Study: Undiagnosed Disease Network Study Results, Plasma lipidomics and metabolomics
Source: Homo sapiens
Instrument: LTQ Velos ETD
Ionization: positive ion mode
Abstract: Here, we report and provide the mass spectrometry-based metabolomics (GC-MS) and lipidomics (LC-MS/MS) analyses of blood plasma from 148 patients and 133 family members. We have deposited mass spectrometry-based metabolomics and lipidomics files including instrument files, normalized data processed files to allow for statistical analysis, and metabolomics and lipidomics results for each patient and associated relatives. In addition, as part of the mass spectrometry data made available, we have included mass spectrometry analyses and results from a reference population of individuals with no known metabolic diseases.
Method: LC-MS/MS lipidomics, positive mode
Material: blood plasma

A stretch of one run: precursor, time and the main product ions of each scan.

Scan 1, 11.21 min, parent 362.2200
high: 344.325	345.186
mid: 97.117	99.045	101.067	113.128	123.108	132.127	157.080	302.126	327.224
low: 115.132	231.963	243.226

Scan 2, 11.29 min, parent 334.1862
high: 316.246	317.167
mid: 97.100	109.132	113.093	123.117	149.125	157.120	167.159	169.130	171.180	215.199	274.255	299.272

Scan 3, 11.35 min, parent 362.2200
high: 345.227
mid: 99.058	101.029	111.137	113.061	123.120	157.078	302.155	327.151
low: 115.075	181.192	232.219	243.254	285.229

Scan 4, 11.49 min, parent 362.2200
high: 345.193
mid: 97.118	99.051	113.149	123.157	157.162	302.251	327.271	344.298
low: 101.109	111.118	181.155	243.301	326.332

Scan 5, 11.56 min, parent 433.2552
high: 415.338	416.286
mid: 303.233	313.381	345.213	373.261	375.208	397.353	414.439
low: 319.245	321.022	333.196	387.098	424.741

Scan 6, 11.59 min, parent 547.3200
high: 529.479	530.387
mid: 417.212	459.407	473.495	487.292	489.429	501.408	503.459	511.489	512.339	528.666
low: 485.526	517.221

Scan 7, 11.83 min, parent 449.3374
high: 431.287
mid: 263.288	319.277	335.240	349.201	361.314	387.366	389.260	391.380	403.204	405.350	413.265	414.235	432.354

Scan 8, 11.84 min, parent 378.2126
high: 360.286	361.167	378.216
mid: 97.111	99.025	101.100	113.103	115.155	141.137	157.105	248.216	343.120	359.414
low: 123.094

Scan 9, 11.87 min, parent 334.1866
high: 316.325	317.158
mid: 97.123	99.054	101.101	109.088	113.147	115.138	157.066	169.095	171.089	215.134	274.229	299.169

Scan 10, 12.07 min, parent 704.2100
high: 447.181	669.105	686.618
mid: 223.091	371.148	373.143	431.082	445.057	446.153	643.817	653.255	685.940	687.453	695.304

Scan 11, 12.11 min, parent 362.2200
high: 345.184
mid: 97.019	99.067	101.040	113.103	123.143	157.054	327.004
low: 111.108	132.129	243.158	259.198	260.160	302.319

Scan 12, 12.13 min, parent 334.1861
high: 299.177	316.168	317.201
mid: 99.112	101.040	111.043	113.116	115.080	149.119	167.200	169.075	171.074	215.181	298.168

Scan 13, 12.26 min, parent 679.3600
high: 549.260	619.100	661.348	662.475
mid: 319.197	377.209	393.218	405.214	435.259	521.330	565.383	591.401	621.406	643.652

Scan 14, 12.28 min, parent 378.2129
high: 97.122	99.124	113.053	115.060	123.084	157.066	318.186	343.261	360.347	361.301
mid: 101.138	111.138	141.089	248.229

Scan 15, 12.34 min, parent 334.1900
high: 97.123	316.231	317.125
mid: 98.997	101.066	113.075	115.105	123.086	149.049	157.090	167.126	169.130	215.103	299.178

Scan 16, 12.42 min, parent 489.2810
high: 317.035	377.202	471.431	472.309	480.858
mid: 335.191	401.105	429.053	431.285	443.336	445.337	453.396	454.329	470.799

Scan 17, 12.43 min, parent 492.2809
high: 474.441	475.307
mid: 123.065	157.093	362.215	404.286	432.201	434.314	446.510	456.423	457.206	473.392	483.486
low: 431.190

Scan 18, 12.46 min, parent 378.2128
high: 99.057	113.085	115.122	157.068	318.169	360.310	361.212
mid: 101.106	109.088	111.034	123.104	141.044	248.235	359.392

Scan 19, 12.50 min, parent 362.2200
high: 344.259	345.177
mid: 97.127	99.104	101.054	111.125	115.099	123.110	157.044	327.249
low: 141.148	181.231	243.109	334.232

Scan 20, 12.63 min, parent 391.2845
high: 148.973	149.977	279.076	280.144	374.316	375.192
mid: 71.084	99.026	113.046	114.098	167.082	168.017	262.147	357.264

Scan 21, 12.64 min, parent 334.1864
high: 101.126	169.125	316.288	317.207
mid: 97.130	99.100	109.103	115.143	149.131	157.137	167.122	171.150	215.172	299.238

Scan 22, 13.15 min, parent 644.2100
high: 595.141	627.487
mid: 223.131	355.159	357.113	371.090	372.080	373.111	447.164	594.076	609.141	626.549
low: 445.171	446.102

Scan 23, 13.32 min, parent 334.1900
high: 97.056	101.084	316.205	317.241
mid: 113.040	115.105	131.110	149.187	157.063	167.172	169.069	171.146	274.323	299.187

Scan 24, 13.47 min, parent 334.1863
high: 316.220	317.187
mid: 97.046	99.105	101.008	113.037	115.023	149.093	157.098	167.163	169.108	171.105	215.202	299.178

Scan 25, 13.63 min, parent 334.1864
high: 97.117	101.120	169.176	215.111	316.245	317.196
mid: 99.099	115.135	123.145	157.164	166.947	171.171	274.233	299.268

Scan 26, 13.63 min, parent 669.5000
high: 486.429	610.421
mid: 146.982	669.496
low: 464.447

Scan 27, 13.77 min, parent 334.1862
high: 316.199	317.184
mid: 97.126	99.084	101.101	109.137	113.005	115.129	167.160	171.098	215.184	257.277	274.133	299.269

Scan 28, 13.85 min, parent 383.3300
high: 383.330
mid: 365.260
low: 123.089	137.091	163.204	209.047	251.222	253.097	267.081	295.161	323.206	325.204	337.323	347.192

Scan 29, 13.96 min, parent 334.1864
high: 316.254	317.179
mid: 97.092	99.135	101.138	115.111	141.054	167.068	169.121	171.031	215.201	274.152	290.345	299.118

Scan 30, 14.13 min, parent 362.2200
high: 344.260	345.170
mid: 99.117	101.111	111.131	113.081	157.070	326.266	327.228
low: 123.151	139.117	141.179	285.320	302.260

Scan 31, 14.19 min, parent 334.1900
high: 316.211	317.192
mid: 99.044	101.129	111.147	113.027	115.128	149.160	157.020	169.111	171.105	215.232	274.223	299.322

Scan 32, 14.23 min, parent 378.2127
high: 360.323	361.207
mid: 97.113	101.125	112.963	115.135	123.149	137.126	141.109	157.117	195.143	248.243	318.240	343.083

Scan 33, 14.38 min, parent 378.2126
high: 97.006	99.041	115.096	157.073	360.247	361.239
mid: 101.111	111.016	113.112	155.089	248.174	317.680	343.258	359.367

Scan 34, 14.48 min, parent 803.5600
high: 219.175	220.178
mid: 184.074	221.181

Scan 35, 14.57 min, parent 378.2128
high: 97.073	99.052	157.091	360.332	361.300
mid: 101.092	111.142	113.073	115.083	141.112	248.181	318.379	320.215	343.222

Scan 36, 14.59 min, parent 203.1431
high: 143.096	161.194	162.014	175.114	185.214
mid: 119.118	133.093	142.168	157.191	184.202
low: 69.052	125.146	129.053	201.145

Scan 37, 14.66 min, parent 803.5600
high: 184.074	219.175	220.178
mid: 185.077	624.435
low: 110.932	123.042	149.938	221.182	373.411	376.901	552.569	602.780	683.522

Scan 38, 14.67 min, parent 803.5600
high: 219.182	220.189	785.797	786.641
mid: 221.142	413.299	730.588	784.629
low: 184.103	203.138	673.379	683.600	729.586	743.620

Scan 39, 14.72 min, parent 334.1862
high: 171.081	316.183	317.145
mid: 97.036	99.118	101.019	109.033	113.099	115.036	123.064	125.126	169.107	215.148	299.124

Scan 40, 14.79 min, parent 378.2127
high: 99.060	113.117	157.125	248.122	318.320	360.279	361.233
mid: 95.101	97.084	111.112	115.122	123.085	141.135	343.303

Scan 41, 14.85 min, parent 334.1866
high: 316.163	317.141
mid: 97.121	115.140	123.137	149.106	156.996	167.155	169.078	171.223	215.154	274.196	292.249	299.342

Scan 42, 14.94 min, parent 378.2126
high: 99.021	157.047	360.326	361.221
mid: 97.071	111.110	113.015	114.999	123.091	141.098	248.130	318.164	343.244	359.350

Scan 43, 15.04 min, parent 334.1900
high: 215.227	316.197	317.211
mid: 97.094	99.122	109.100	113.111	115.084	131.090	149.166	157.151	167.092	274.181	299.169

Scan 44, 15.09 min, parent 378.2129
high: 99.125	115.024	360.290	361.179
mid: 101.078	111.117	113.105	123.125	157.059	231.113	248.220	318.182	343.167	359.431

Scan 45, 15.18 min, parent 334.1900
high: 316.241	317.206
mid: 97.105	99.027	108.970	111.128	113.132	149.172	157.203	167.204	169.125	215.162	299.183
low: 131.060

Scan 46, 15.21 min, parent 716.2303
high: 237.080	341.019	355.071	359.029
mid: 149.045	223.064	225.043	267.000	281.052	285.010	299.062	429.089
low: 221.085	371.101

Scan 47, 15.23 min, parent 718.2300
high: 669.086	683.276
mid: 371.109	373.112	429.130	430.161	431.117	445.130	446.256	447.143	700.613
low: 357.133	653.233	701.621

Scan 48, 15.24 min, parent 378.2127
high: 99.039	360.274	361.263
mid: 97.032	111.153	113.023	115.083	123.071	141.006	157.146	248.150	318.199	343.217	359.286

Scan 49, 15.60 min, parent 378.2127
high: 97.124	99.022	115.085	157.089	360.249	361.286
mid: 101.089	113.068	123.133	141.117	248.193	318.216	343.213	359.276

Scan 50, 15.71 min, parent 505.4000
high: 487.486	505.404
mid: 445.277	488.389
low: 375.320	391.321	417.337	443.398	447.396	459.306	461.281	469.356	470.402	486.738

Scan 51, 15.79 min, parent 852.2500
high: 816.759	817.412
mid: 355.127	356.078	357.123	373.058	445.113	447.150	579.195	792.695
low: 371.129	372.069	505.167	834.624

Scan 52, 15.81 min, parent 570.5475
high: 225.267	254.304	328.392	514.367	553.526
mid: 135.160	149.177	496.584	513.423

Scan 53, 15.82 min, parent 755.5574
high: 184.074	570.548
mid: 185.077
low: 95.085	109.101	121.101	125.000	135.117	225.222	254.287	272.297	299.258	346.334	359.329

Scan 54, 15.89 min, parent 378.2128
high: 99.049	113.038	115.137	157.112	248.121	360.243	361.261
mid: 97.136	101.126	123.086	318.164	343.292	349.369	359.276

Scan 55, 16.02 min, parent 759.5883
high: 184.074
mid: 149.045	185.078	281.052	299.061	639.440	640.449	699.459	700.469
low: 123.042	342.015	359.027	416.040	474.462

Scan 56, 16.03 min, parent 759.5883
high: 184.111	281.117	503.073	504.088	629.418	699.605	700.476	701.542	741.013	741.703	742.619
mid: 282.078	429.129	729.546

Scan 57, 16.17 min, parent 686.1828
high: 223.064	281.052	299.062	355.070
mid: 225.044	285.010	341.019	359.029	429.090
low: 123.042	133.086	207.032	267.000	297.082

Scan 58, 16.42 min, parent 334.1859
high: 316.274	317.207
mid: 97.111	101.083	113.143	115.078	149.185	167.095	169.161	171.121	204.086	215.178	274.218	299.204

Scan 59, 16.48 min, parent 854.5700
high: 184.004
low: 526.445	568.374	794.634	795.601	836.687	837.602

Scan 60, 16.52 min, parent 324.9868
high: 307.201
mid: 137.102	179.059	181.171	195.130	237.229	265.115	267.209	279.203	289.133	306.205
low: 193.018	211.153	251.119

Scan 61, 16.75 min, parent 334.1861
high: 316.236	317.222
mid: 97.118	113.059	123.104	157.160	167.131	169.067	171.076	204.187	215.249	274.170	298.239	299.232

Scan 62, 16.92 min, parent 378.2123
high: 360.257	361.268
mid: 97.091	99.078	101.109	113.063	115.152	123.153	141.168	157.088	231.108	248.183	318.277	343.192

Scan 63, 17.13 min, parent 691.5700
high: 184.074
mid: 185.077	186.078

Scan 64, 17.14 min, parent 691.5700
high: 184.096
mid: 185.048	186.039	673.752	691.570
low: 592.632	593.668	672.751

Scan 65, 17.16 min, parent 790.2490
high: 184.074	355.070
mid: 149.045	237.080	281.051	285.010	299.062	341.019	359.029
low: 223.064	225.044	267.000	415.040	429.090

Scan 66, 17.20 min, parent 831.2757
high: 771.605	772.632
mid: 184.026	647.591	711.615	770.503
low: 250.265	488.574	489.535	506.536	646.709	701.460	812.749	813.689

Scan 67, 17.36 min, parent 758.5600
high: 184.074
mid: 185.077	186.078
low: 125.000

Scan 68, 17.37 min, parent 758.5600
high: 184.071
mid: 185.056
low: 186.070	503.254

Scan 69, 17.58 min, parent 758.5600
high: 184.079
mid: 185.035
low: 186.057

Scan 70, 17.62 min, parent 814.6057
high: 184.074	502.329
mid: 342.306	503.331	629.545	630.520	631.523	814.605
low: 119.085	146.982	185.078	500.309	504.341	564.537

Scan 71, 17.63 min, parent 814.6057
high: 756.654
mid: 629.619	673.743
low: 502.397	503.447	627.552	628.649	673.021	674.775	754.618	755.648	782.795	796.816	797.711

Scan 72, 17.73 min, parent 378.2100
high: 99.040	360.303	361.161
mid: 97.096	101.114	111.088	113.110	115.059	123.113	141.176	157.083	248.239	318.269	343.286

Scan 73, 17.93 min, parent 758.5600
high: 184.029
mid: 185.059
low: 186.074

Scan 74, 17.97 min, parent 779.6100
high: 184.038	719.568	720.519
mid: 595.560	596.553	761.675

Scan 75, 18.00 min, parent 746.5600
high: 184.042
mid: 185.026	622.548	746.571
low: 186.046	621.624	728.660	729.686

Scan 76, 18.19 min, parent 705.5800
high: 184.075
mid: 185.083	186.087	687.731
low: 686.735

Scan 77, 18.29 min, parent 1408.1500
high: 703.820	704.703	886.866	887.795
mid: 705.661	888.743
low: 685.715	686.753	717.748	718.760

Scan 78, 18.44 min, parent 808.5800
high: 184.056
mid: 185.049
low: 186.064

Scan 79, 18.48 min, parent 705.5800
high: 184.074
mid: 185.077	186.078
low: 125.000

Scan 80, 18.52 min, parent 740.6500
high: 184.078
mid: 185.073	186.079	599.634	710.901	722.788
low: 681.324	721.756	723.593

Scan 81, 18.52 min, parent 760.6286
high: 577.564	701.557
mid: 146.982
low: 184.074	537.571	555.582	578.568	702.563	760.631

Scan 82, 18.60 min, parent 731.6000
high: 184.074
mid: 185.077	186.078
low: 125.000	237.080	238.081

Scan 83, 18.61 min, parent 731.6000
high: 184.076	682.284
mid: 185.099	186.080	713.652
low: 237.184	681.470

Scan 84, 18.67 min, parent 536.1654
high: 149.045	281.052	299.062	415.038
mid: 147.066	221.085	223.064	326.967	341.019	344.977	359.029
low: 167.056	225.044	239.095

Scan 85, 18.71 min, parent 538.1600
high: 149.045	281.051	282.052	283.049	299.062	300.062	301.059	417.035
mid: 147.066	151.042	221.085	343.016	346.975	361.027

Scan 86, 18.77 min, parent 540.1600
high: 149.045	151.042	283.049	285.045	301.059	419.034
mid: 281.051	284.050	299.062	300.063	302.061	303.057	417.036	418.036

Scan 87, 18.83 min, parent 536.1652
high: 149.045	281.052	299.062	415.037
mid: 147.066	167.056	221.085	223.064	326.966	341.019	344.977	359.029
low: 225.043	239.096

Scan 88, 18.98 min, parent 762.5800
high: 184.074	185.077	186.078
mid: 187.081
low: 125.000

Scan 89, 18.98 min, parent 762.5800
high: 184.024	185.035	186.048
mid: 187.066

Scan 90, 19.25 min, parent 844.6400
high: 785.575	786.640	806.603
mid: 661.536	784.633	807.676	844.650
low: 184.118	502.396	660.563	773.669	826.845	827.677

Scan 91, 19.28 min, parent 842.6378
high: 146.982	184.074	659.503
mid: 637.523	783.495
low: 108.982	121.159	132.044	165.151	175.958	401.056	765.150	792.177	837.687
